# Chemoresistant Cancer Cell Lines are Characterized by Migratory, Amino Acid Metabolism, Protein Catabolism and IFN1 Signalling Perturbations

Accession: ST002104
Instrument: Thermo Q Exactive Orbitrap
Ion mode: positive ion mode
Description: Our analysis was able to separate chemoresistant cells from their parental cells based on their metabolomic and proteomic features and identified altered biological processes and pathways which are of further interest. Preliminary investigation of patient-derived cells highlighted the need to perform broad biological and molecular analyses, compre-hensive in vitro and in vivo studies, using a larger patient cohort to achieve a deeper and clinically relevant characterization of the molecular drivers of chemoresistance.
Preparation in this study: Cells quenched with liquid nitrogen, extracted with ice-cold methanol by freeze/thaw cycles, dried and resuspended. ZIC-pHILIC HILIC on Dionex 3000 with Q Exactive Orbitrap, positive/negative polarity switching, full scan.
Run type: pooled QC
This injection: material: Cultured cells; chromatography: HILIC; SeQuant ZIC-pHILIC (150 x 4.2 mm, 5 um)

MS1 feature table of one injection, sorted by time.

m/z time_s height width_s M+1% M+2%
772.5728 254 1.1e6 4 - -
419.7730 254 8.3e5 5 - -
262.2377 255 8.2e5 23 - -
676.5450 255 8.2e5 14 - -
584.4694 256 8.4e5 28 - -
523.4189 256 1.2e6 31 - -
87.5114 257 1.0e6 12 - -
135.1017 257 9.1e5 8 - -
344.2276 258 3.5e6 12 - -
745.5943 259 1.7e6 35 - -
589.4933 259 1.0e6 28 - -
505.7123 259 8.8e5 29 - -
589.6456 260 9.7e5 25 - -
259.2202 261 5.3e6 14 - -
230.1749 261 1.6e6 10 - -
204.1054 261 1.1e6 15 - -
245.1857 261 8.9e5 12 - -
711.3823 261 8.0e5 4 - -
215.1278 262 2.0e6 9 - -
194.0969 262 9.0e5 10 - -
453.8450 262 8.0e5 14 - -
233.1383 263 3.6e6 8 - -
250.1649 263 2.0e6 9 - -
144.9726 263 1.3e6 15 - -
212.1645 263 1.2e6 9 - -
510.1366 263 1.2e6 9 - -
315.1744 263 1.1e6 29 36 -
202.0899 264 2.1e6 5 - -
144.9665 264 1.0e6 15 - -
455.3498 265 2.2e6 24 - -
316.2483 265 1.1e6 10 - -
472.3764 265 9.6e5 14 - -
144.9588 265 9.5e5 14 - -
172.0969 266 4.2e6 22 - -
680.5142 266 2.7e6 5 - -
144.9941 266 2.3e6 20 - -
145.0018 266 1.5e6 17 - -
146.9926 266 1.0e6 4 - -
144.9363 266 9.7e5 9 - -
87.4000 266 1.7e6 28 - -
196.8846 266 1.1e6 30 - -
156.1385 266 9.5e5 7 - -
234.2064 267 5.3e6 6 - -
243.1972 267 1.9e6 5 - -
184.0606 267 1.9e6 5 - -
231.1702 267 1.8e6 5 - -
341.2628 267 1.8e6 13 - -
770.6068 267 1.7e6 34 - -
216.1595 267 1.6e6 4 - -
185.1285 267 1.3e6 16 - -
200.1282 267 1.3e6 11 - -
211.0968 267 9.6e5 10 - -
446.2602 267 8.3e5 4 - -
325.1214 268 5.4e6 5 - -
201.1123 268 5.4e6 4 - -
202.0863 268 5.1e6 4 - -
300.2022 268 5.1e6 11 27 -
219.1227 268 4.9e6 4 - -
545.2069 268 4.5e6 5 - -
374.1711 268 3.1e6 5 - -
413.2883 268 2.8e6 5 - -
466.2007 268 2.5e6 5 - -
271.1657 268 1.7e6 5 - -
220.0992 268 1.3e6 5 - -
222.1124 268 1.3e6 3 - -
258.1335 268 1.2e6 4 - -
199.1329 268 1.1e6 4 - -
218.1388 268 1.1e6 12 - -
185.1174 268 9.3e5 11 - -
192.1020 268 9.3e5 6 - -
174.1127 268 9.3e5 4 - -
116.0707 268 8.0e5 13 - -
196.0968 268 7.9e5 34 - -
235.1177 269 5.3e6 4 - -
190.0535 269 5.2e6 7 - -
158.1177 269 4.3e6 4 - -
183.1380 269 4.1e6 4 - -
372.2493 269 3.9e6 4 - -
277.1182 269 3.4e6 4 - -
304.1579 269 3.3e6 4 - -
299.1058 269 3.3e6 5 - -
91.0545 269 3.2e6 9 - -
186.1125 269 3.1e6 5 - -
514.2501 269 2.8e6 5 72 -
201.1486 269 2.7e6 4 - -
208.0969 269 1.8e6 4 - -
165.1274 269 1.8e6 3 - -
378.1768 269 1.8e6 4 - -
229.1546 269 1.7e6 4 - -
239.1387 269 1.6e6 6 - -
120.0807 269 1.4e6 4 - -
241.1413 269 1.3e6 4 - -
169.0861 269 1.3e6 5 - -
183.1018 269 1.3e6 6 - -
297.0903 269 1.2e6 5 - -
228.1228 269 9.7e5 7 - -
214.1075 269 9.0e5 4 - -
167.1067 269 8.9e5 5 - -
188.0918 269 8.7e5 4 - -
161.0809 269 8.0e5 5 - -
518.0444 270 2.3e6 9 - -
517.0406 270 2.1e6 9 - -
212.1492 270 1.6e6 5 - -
276.1806 270 1.3e6 4 - -
188.1282 270 1.3e6 16 - -
211.1078 270 1.2e6 6 - -
130.0863 270 1.2e6 13 - -
269.1382 270 9.6e5 6 - -
209.1650 270 9.3e5 11 - -
296.1349 270 9.3e5 5 - -
162.0584 271 3.9e6 12 - -
160.0968 271 1.9e6 13 - -
519.0401 271 1.5e6 9 - -
380.1732 271 9.6e5 8 - -
1096.9981 271 8.5e5 7 67 -
260.1853 272 2.4e6 9 20 -
775.6016 272 8.0e5 20 - -
478.1077 273 2.8e6 10 24 -
520.0417 273 1.2e6 10 - -
774.6379 273 8.3e5 20 - -
462.3488 274 3.8e6 10 49 -
222.0795 274 1.6e6 11 - -
619.9878 274 1.4e6 16 - -
1099.0043 274 1.1e6 10 - -
87.5114 274 9.0e5 31 - -
220.1907 275 4.8e6 78 16 -
579.9692 275 1.7e6 16 - -
382.3007 275 1.0e6 31 - -
267.1452 276 2.8e6 15 - -
621.9858 276 1.9e6 14 41 25
270.1546 276 1.0e6 11 - -
620.9923 276 9.0e5 14 - -
581.9671 276 1.8e6 15 28 -
170.1176 276 1.4e6 9 - -
591.6440 276 1.3e6 8 - -
680.4750 276 1.2e6 15 - -
158.0813 277 1.1e6 12 - -
395.2150 278 1.8e6 20 - -
190.1075 279 3.6e6 10 - -
353.2659 279 2.7e6 25 - -
178.0862 279 2.1e6 65 - -
355.2229 279 1.6e6 15 - -
774.5904 279 1.3e6 13 - -
813.6838 279 1.3e6 61 - -
194.1175 279 8.8e5 40 - -
381.2973 280 3.7e6 34 - -
150.0584 280 1.5e6 9 - -
255.9888 280 1.1e6 11 - -
144.1019 280 1.0e6 8 - -
752.4062 281 2.3e6 29 - -
206.0845 281 8.4e5 23 - -
144.0657 282 3.7e6 13 - -
418.2910 282 1.4e6 25 - -
128.1071 282 1.1e6 52 - -
174.0583 282 1.1e6 10 - -
253.9904 283 1.7e6 15 - -
354.1203 283 8.8e5 10 - -
146.9645 283 8.8e5 10 - -
132.9647 284 1.0e6 84 - -
172.1163 285 8.5e5 40 - -
295.0170 286 1.5e6 13 - -
105.0335 286 8.4e5 18 - -
297.0150 286 8.3e5 15 - -
91.0544 286 1.1e6 10 - -
186.1239 286 1.0e6 53 - -
637.3855 287 1.0e6 17 - -
162.9844 287 9.5e5 52 - -
772.6255 288 2.2e6 36 - -
410.1381 288 9.1e5 10 - -
290.1024 288 8.2e5 14 - -
349.7661 289 2.6e6 27 34 -
780.5502 289 7.9e5 21 - -
141.1136 290 2.8e6 83 - -
467.1962 290 1.0e6 15 - -
146.9851 291 3.8e6 10 - -
145.0255 291 1.2e6 14 - -
114.0550 292 1.6e6 9 - -
128.0708 293 5.1e6 15 - -
751.4091 293 1.9e6 35 - -
87.3996 293 1.0e6 7 - -
224.1281 293 9.9e5 75 - -
144.9341 294 1.4e6 10 - -
131.9617 294 1.3e6 31 - -
617.4052 294 9.1e5 19 - -
145.0013 295 2.6e6 9 - -
144.9666 295 2.1e6 27 - -
146.9682 295 1.9e6 25 - -
348.7729 295 1.3e6 35 - -
212.8972 295 1.0e6 28 - -
146.9643 295 9.5e5 15 - -
389.8118 295 8.4e5 21 - -
373.2583 295 8.2e5 13 - -
145.0051 295 2.2e6 7 - -
144.9373 297 1.7e6 32 - -
95.0604 297 9.9e5 38 - -
144.9633 298 2.4e6 9 - -
106.0864 298 1.1e6 66 - -
217.0334 298 8.4e5 49 - -
471.3522 298 8.0e5 26 - -
146.9896 301 2.9e6 37 - -
